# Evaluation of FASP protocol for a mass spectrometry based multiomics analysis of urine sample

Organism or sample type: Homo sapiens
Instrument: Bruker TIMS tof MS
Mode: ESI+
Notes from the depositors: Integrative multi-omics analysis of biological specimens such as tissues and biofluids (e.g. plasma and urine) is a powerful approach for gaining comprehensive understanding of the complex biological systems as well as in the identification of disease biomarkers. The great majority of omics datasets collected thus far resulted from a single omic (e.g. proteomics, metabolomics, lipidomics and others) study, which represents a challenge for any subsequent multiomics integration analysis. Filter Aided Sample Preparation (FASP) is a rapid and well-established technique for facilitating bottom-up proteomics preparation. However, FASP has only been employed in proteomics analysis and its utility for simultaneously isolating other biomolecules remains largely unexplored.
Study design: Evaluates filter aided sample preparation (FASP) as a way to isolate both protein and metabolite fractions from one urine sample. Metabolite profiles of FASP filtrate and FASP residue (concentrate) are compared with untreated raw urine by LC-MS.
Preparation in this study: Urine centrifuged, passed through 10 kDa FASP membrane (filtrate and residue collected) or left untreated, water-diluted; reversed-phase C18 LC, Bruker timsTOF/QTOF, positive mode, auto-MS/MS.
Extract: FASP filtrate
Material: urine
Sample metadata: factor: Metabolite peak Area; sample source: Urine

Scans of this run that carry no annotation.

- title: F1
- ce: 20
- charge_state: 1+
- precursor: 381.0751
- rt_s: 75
Mass | INTENSITY
40.9605 | 100.00
381.0763 | 71.63
69.0325 | 34.84
72.0781 | 34.20
301.1587 | 31.62
187.9679 | 30.32
266.9749 | 30.32
152.0206 | 29.03
196.8799 | 29.03
269.0827 | 28.39
244.0848 | 27.10
219.0415 | 25.17
247.1123 | 23.23
288.9704 | 23.23
136.0466 | 22.58
69.0400 | 21.94
143.9452 | 21.94
260.0661 | 21.94
306.0553 | 21.94
174.8923 | 17.42
197.9260 | 16.13
268.0887 | 15.48
53.0356 | 5.81
55.0308 | 5.81
136.1088 | 5.81
175.0486 | 5.81
343.2667 | 5.81
366.7021 | 5.81

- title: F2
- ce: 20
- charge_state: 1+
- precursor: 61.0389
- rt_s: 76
Mass | INTENSITY
50.5943 | 100.00

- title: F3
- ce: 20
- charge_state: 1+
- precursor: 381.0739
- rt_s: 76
Mass | INTENSITY
114.0652 | 100.00
249.1008 | 68.65
257.0002 | 63.87
381.0744 | 62.65
196.9792 | 53.03
288.9836 | 51.81
40.9626 | 50.59
211.0694 | 48.19
250.0097 | 47.00
285.0876 | 47.00
171.0791 | 44.58
229.0299 | 44.58
138.0518 | 42.16
152.0225 | 42.16
225.1810 | 42.16
216.0641 | 40.97
251.1057 | 39.77
244.0737 | 38.55
150.0931 | 37.35
281.1175 | 27.71
182.1114 | 20.48
305.9482 | 20.48
180.8995 | 12.05
305.0583 | 12.05
153.1704 | 10.85
163.1572 | 10.85
203.1660 | 10.85
225.1545 | 10.85

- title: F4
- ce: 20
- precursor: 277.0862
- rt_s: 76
Mass | INTENSITY
61.0380 | 100.00
44.0482 | 67.53
180.9026 | 66.21
277.0883 | 64.94
199.0664 | 61.04
258.1434 | 54.54
164.9204 | 41.55
185.0809 | 41.55
64.0272 | 11.69
71.2876 | 11.69
94.5422 | 11.69
95.5719 | 11.69
98.2954 | 11.69
104.4891 | 11.69
149.8045 | 11.69
195.6160 | 11.69
228.3900 | 11.69

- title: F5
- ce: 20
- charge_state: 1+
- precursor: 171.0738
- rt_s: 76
Mass | INTENSITY
116.0688 | 100.00
60.0538 | 95.75
68.0477 | 91.50
96.0655 | 91.50
55.0436 | 61.72
75.0748 | 19.15

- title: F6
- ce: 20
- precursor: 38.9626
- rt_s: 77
Mass | INTENSITY
137.5797 | 100.00
49.3146 | 89.99
70.8146 | 89.99
72.3117 | 89.99
76.4937 | 89.99
103.9644 | 89.99
128.7303 | 89.99
160.4005 | 89.99
185.9989 | 89.99
193.1311 | 89.99
221.9023 | 89.99
231.2922 | 89.99
258.9093 | 89.99
271.1028 | 89.99
272.6422 | 89.99
276.5751 | 89.99
397.0508 | 89.99
519.0391 | 89.99

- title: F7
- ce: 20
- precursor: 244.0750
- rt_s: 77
Mass | INTENSITY
44.0491 | 100.00
57.0337 | 89.60
83.0602 | 59.72
68.0476 | 54.15
40.9611 | 52.10
70.0627 | 46.53
53.0024 | 38.18
57.0510 | 33.33
244.0753 | 31.93
84.0806 | 27.08
87.0646 | 27.08
126.0218 | 24.30
175.1072 | 23.61
200.1442 | 22.91
200.1196 | 22.22
84.0910 | 20.84
71.0674 | 17.36
130.0609 | 17.36
130.0819 | 17.36
207.0659 | 9.03
62.0122 | 6.95
72.9305 | 6.25
75.1620 | 6.25
94.8358 | 6.25
155.3881 | 6.25
180.6216 | 6.25
188.4743 | 6.25
198.8142 | 6.25

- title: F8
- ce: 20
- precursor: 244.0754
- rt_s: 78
Mass | INTENSITY
114.0643 | 100.00
70.0650 | 61.47
44.0489 | 60.25
84.0430 | 59.62
57.0331 | 37.89
60.0791 | 35.40
124.9532 | 29.20
244.0761 | 29.20
88.0367 | 28.56
142.0438 | 27.32
136.0377 | 26.10
143.0289 | 24.84
132.0612 | 23.61
130.0837 | 22.99
40.9605 | 21.74
69.0428 | 21.74
85.0211 | 11.80
170.0627 | 11.18
70.2628 | 5.59
71.1443 | 5.59
85.0030 | 5.59
85.4252 | 5.59
223.4714 | 5.59

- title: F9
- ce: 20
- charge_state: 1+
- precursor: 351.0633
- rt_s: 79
Mass | INTENSITY
59.0554 | 100.00
40.9674 | 81.93
192.0365 | 80.57
187.0534 | 69.43
114.0655 | 66.65
201.0326 | 66.65
40.9605 | 65.28
150.0911 | 65.28
184.0556 | 59.72
214.8438 | 59.72
118.9242 | 58.35
259.0157 | 58.35
274.0582 | 56.93
140.0422 | 54.15
180.8901 | 52.78
274.0018 | 50.00
196.0981 | 43.07
262.8898 | 43.07
253.0072 | 41.67
233.0854 | 36.11
298.8029 | 30.57
74.0373 | 25.00
194.9639 | 23.61
147.1083 | 22.22
238.9864 | 16.66
58.9662 | 13.89
55.9828 | 12.50
92.1294 | 12.50

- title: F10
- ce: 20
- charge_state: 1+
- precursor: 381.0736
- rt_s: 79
Mass | INTENSITY
40.9605 | 100.00
381.0764 | 64.99
136.0459 | 48.41
228.9650 | 45.21
53.0380 | 37.57
150.0542 | 36.94
251.1011 | 35.03
263.1221 | 32.50
151.0482 | 31.20
280.0417 | 29.93
283.0923 | 29.30
131.0015 | 28.66
187.0545 | 26.76
56.0487 | 26.12
153.0207 | 26.12
203.0476 | 26.12
266.9755 | 26.12
138.0704 | 25.49
140.0687 | 25.49
252.1006 | 25.49
244.0774 | 24.84
168.0635 | 22.92
283.0155 | 22.92
201.0437 | 21.66
136.9284 | 21.02
265.0113 | 20.39
237.0302 | 18.47
246.9770 | 17.20

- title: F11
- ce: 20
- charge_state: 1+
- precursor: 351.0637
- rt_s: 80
Mass | INTENSITY
114.0630 | 100.00
82.9792 | 97.46
60.0439 | 79.74
229.9648 | 77.20
231.0392 | 68.36
56.0465 | 63.28
199.9749 | 59.47
142.9366 | 50.63
230.0076 | 48.10
189.0643 | 45.58
40.9605 | 43.04
225.0414 | 37.96
55.9557 | 12.66
120.9481 | 11.40
159.9270 | 11.40
186.9605 | 11.40
212.0473 | 11.40
255.8432 | 11.40
269.7278 | 11.40
321.3569 | 11.40
328.3198 | 11.40
332.2043 | 11.40
344.3858 | 11.40

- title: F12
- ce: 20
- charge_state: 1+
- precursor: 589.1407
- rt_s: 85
Mass | INTENSITY
298.0471 | 100.00
505.0974 | 92.77
257.0717 | 84.52
589.1408 | 81.45
179.9893 | 72.17
274.0872 | 68.02
177.9978 | 57.71
180.8905 | 56.69
238.0701 | 56.69
553.1186 | 55.66
230.1219 | 54.64
154.0470 | 53.61
229.1156 | 51.56
262.9641 | 51.56
203.1476 | 48.46
159.0117 | 46.39
169.0408 | 46.39
140.0127 | 45.36
155.0791 | 44.34
273.0963 | 44.34
176.0689 | 43.31
295.0532 | 42.26
336.0909 | 42.26
156.0723 | 41.24
198.0456 | 40.21
277.0031 | 40.21
335.0919 | 40.21
394.1287 | 40.21

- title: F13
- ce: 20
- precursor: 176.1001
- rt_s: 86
Mass | INTENSITY
71.0481 | 100.00
70.0652 | 98.29
43.0537 | 69.87
60.0542 | 65.33
130.0933 | 53.96
41.0377 | 27.83
56.0475 | 27.83
56.9758 | 22.73
55.0529 | 22.16
54.0264 | 9.66
43.5381 | 7.95
53.9668 | 5.11
59.6489 | 5.11
93.2127 | 5.11
99.2670 | 5.11
109.2561 | 5.11
112.6332 | 5.11
131.5705 | 5.11
154.0470 | 5.11

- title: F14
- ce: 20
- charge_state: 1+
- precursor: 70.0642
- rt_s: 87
Mass | INTENSITY
70.0630 | 100.00
43.0534 | 66.21
44.0484 | 52.10
41.3361 | 19.71
43.2477 | 12.67
54.4146 | 12.67
54.8304 | 12.67
59.5833 | 12.67

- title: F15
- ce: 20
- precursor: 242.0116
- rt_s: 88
Mass | INTENSITY
78.9664 | 100.00
74.0052 | 90.28
44.9789 | 85.74
120.0103 | 63.53
41.0385 | 37.84
47.9901 | 30.57
122.0137 | 29.17
46.5703 | 24.30
110.0661 | 21.88
46.9943 | 20.84
60.9696 | 20.84
75.0122 | 20.14
69.0323 | 18.75
42.0336 | 17.71
40.0253 | 17.36
70.0637 | 17.36
84.0438 | 17.36
137.0329 | 17.36
134.9558 | 17.02
152.9646 | 16.66
80.9616 | 16.32
43.0168 | 15.97
45.9886 | 15.28
74.9878 | 13.89
124.9699 | 13.20
125.9727 | 12.84
156.0732 | 12.84
90.9657 | 12.15

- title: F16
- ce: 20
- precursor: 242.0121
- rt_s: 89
Mass | INTENSITY
44.9791 | 100.00
78.9661 | 60.84
152.9652 | 36.77
74.0048 | 33.08
120.0098 | 30.42
56.0485 | 26.54
90.9650 | 18.20
55.0169 | 13.65
44.0491 | 11.66
132.0628 | 11.47
46.9743 | 10.33
46.9939 | 10.24
110.0704 | 8.62
134.9541 | 8.34
224.9856 | 8.06
43.0409 | 7.49
45.0334 | 7.30
43.0172 | 7.01
61.0392 | 6.73
124.9688 | 6.35
70.0283 | 6.16
74.9879 | 5.97
57.0379 | 5.88
73.0287 | 5.88
197.0915 | 5.69
46.0355 | 5.50
48.9893 | 5.21
197.0119 | 5.21

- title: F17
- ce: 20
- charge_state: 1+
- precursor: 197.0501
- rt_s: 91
Mass | INTENSITY
43.0165 | 100.00
69.0314 | 75.00
86.0310 | 68.07
71.0476 | 62.50
74.0052 | 59.72
45.0409 | 51.37
65.0487 | 15.28
53.0265 | 12.50
59.0386 | 12.50
142.1410 | 12.50

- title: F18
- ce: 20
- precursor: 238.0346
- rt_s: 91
Mass | INTENSITY
45.0328 | 100.00
48.6020 | 90.53
73.0275 | 83.15
58.9953 | 76.86
102.9835 | 63.13
150.9861 | 58.94
43.0278 | 52.64
74.0055 | 48.41
43.0186 | 44.21
196.0599 | 44.21
74.9893 | 42.11
44.0485 | 41.06
56.0495 | 38.94
194.0800 | 38.94
55.0190 | 36.84
61.0098 | 35.79
202.0136 | 35.79
44.9797 | 34.74
156.9846 | 31.57
57.0365 | 20.00
109.6145 | 9.47
113.3918 | 9.47
119.5280 | 9.47
154.9848 | 9.47
162.3051 | 9.47

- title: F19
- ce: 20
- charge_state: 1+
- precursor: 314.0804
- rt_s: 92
Mass | INTENSITY
72.0800 | 100.00
314.0834 | 59.72
253.0569 | 57.03
143.0287 | 43.63
252.0804 | 42.29
176.0686 | 41.60
56.9642 | 40.94
74.0057 | 39.60
119.0882 | 37.57
121.0360 | 34.89
296.0732 | 34.23
98.9759 | 32.23
174.0971 | 30.88
148.0069 | 29.54
213.0458 | 27.51
93.0425 | 26.17
206.0388 | 23.49
243.0532 | 22.81
248.0466 | 21.47
271.0816 | 20.80
270.0448 | 20.13
299.0919 | 20.13
309.9697 | 6.71
44.9669 | 6.04
52.0422 | 6.04
83.0207 | 6.04
115.1155 | 6.04
129.9028 | 6.04

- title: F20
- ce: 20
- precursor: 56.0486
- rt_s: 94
Mass | INTENSITY
44.9796 | 100.00

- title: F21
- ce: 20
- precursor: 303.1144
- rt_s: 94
Mass | INTENSITY
171.0730 | 100.00
96.0673 | 21.55
44.0485 | 16.10
70.0640 | 14.51
175.0359 | 14.06
125.0675 | 13.61
126.0514 | 13.38
180.0978 | 12.93
145.9647 | 12.70
42.0344 | 12.02
245.1101 | 12.02
128.0391 | 11.79
287.1561 | 11.11
139.0478 | 10.43
189.0699 | 10.43
56.9632 | 9.75
84.0783 | 9.75
97.0742 | 9.52
172.0750 | 9.07
110.0597 | 8.84
178.0937 | 8.62
71.0107 | 8.16
170.9661 | 7.48
222.0311 | 3.85
202.8972 | 2.04

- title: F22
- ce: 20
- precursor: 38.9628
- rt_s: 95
Mass | INTENSITY
53.9972 | 100.00
42.2009 | 16.98
44.6617 | 16.98
50.7554 | 16.98
95.7887 | 16.98
98.1334 | 16.98
103.9083 | 16.98
109.2430 | 16.98
201.3465 | 16.98
203.9688 | 16.98
237.7135 | 16.98
257.5354 | 16.98
264.2577 | 16.98
293.9366 | 16.98
307.5118 | 16.98
321.3569 | 16.98
370.4347 | 16.98
371.4760 | 16.98
372.2762 | 16.98
387.6583 | 16.98
397.4080 | 16.98
403.6486 | 16.98
422.2553 | 16.98
480.5632 | 16.98

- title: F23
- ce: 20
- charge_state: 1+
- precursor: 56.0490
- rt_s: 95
Mass | INTENSITY
41.0266 | 100.00

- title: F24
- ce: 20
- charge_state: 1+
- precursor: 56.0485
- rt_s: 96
Mass | INTENSITY
41.0252 | 100.00

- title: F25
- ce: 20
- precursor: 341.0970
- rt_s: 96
Mass | INTENSITY
57.0691 | 100.00
70.0650 | 82.81
69.0324 | 75.29
57.0329 | 68.80
97.0268 | 63.43
203.0469 | 62.35
325.1092 | 61.28
169.0659 | 60.21
71.0688 | 59.13
86.9893 | 58.06
226.0782 | 55.91
162.0173 | 54.83
74.0231 | 53.76
136.0957 | 53.76
189.0295 | 53.76
55.0159 | 52.69
45.0404 | 51.61
136.0480 | 48.39
129.0534 | 43.02
158.0250 | 41.94
124.0198 | 39.79
221.0574 | 39.79
265.2420 | 39.79
258.0584 | 38.72
50.6940 | 35.47
168.0252 | 33.33
305.0775 | 31.18
211.1826 | 29.03

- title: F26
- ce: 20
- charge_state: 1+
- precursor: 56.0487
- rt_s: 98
Mass | INTENSITY
55.4057 | 100.00

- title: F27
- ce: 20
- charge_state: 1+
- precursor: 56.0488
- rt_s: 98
Mass | INTENSITY
42.5365 | 100.00

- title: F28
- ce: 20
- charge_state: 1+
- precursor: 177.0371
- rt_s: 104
Mass | INTENSITY
70.0639 | 100.00
43.0415 | 46.22
43.0290 | 45.29
47.0348 | 8.49
93.9928 | 8.49
95.1161 | 8.49
104.0109 | 8.49
157.8152 | 8.49
165.8504 | 8.49

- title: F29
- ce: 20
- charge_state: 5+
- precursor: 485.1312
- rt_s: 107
Mass | INTENSITY
298.0479 | 100.00
485.1305 | 96.34
170.0788 | 67.19
487.1247 | 56.79
61.0390 | 51.03
177.0332 | 47.39
130.0499 | 42.70
189.0939 | 30.74
197.0454 | 30.20
299.0535 | 30.20
84.0431 | 29.17
45.0335 | 28.64
370.0833 | 28.12
242.0146 | 27.61
176.2563 | 26.56
271.1514 | 26.05
188.0342 | 25.51
235.0191 | 25.51
142.0318 | 23.96
232.0577 | 23.96
114.0637 | 23.44
124.0744 | 23.44
127.0331 | 23.44
58.9943 | 22.40
122.0276 | 22.40
151.9806 | 22.40
142.0869 | 21.88
300.0602 | 21.88

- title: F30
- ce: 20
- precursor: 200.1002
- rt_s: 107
Mass | INTENSITY
70.0644 | 100.00
41.0378 | 86.57
60.0430 | 57.96
109.0743 | 54.64
69.0313 | 53.76
98.0585 | 48.73
71.0489 | 47.07
158.0923 | 42.85
43.0528 | 42.02
128.0305 | 39.50
118.0620 | 38.65
138.0648 | 37.82
142.0849 | 36.96
181.0947 | 23.54
71.1542 | 16.81
71.2383 | 15.97
200.0978 | 15.97
73.2685 | 10.93
46.0633 | 9.24
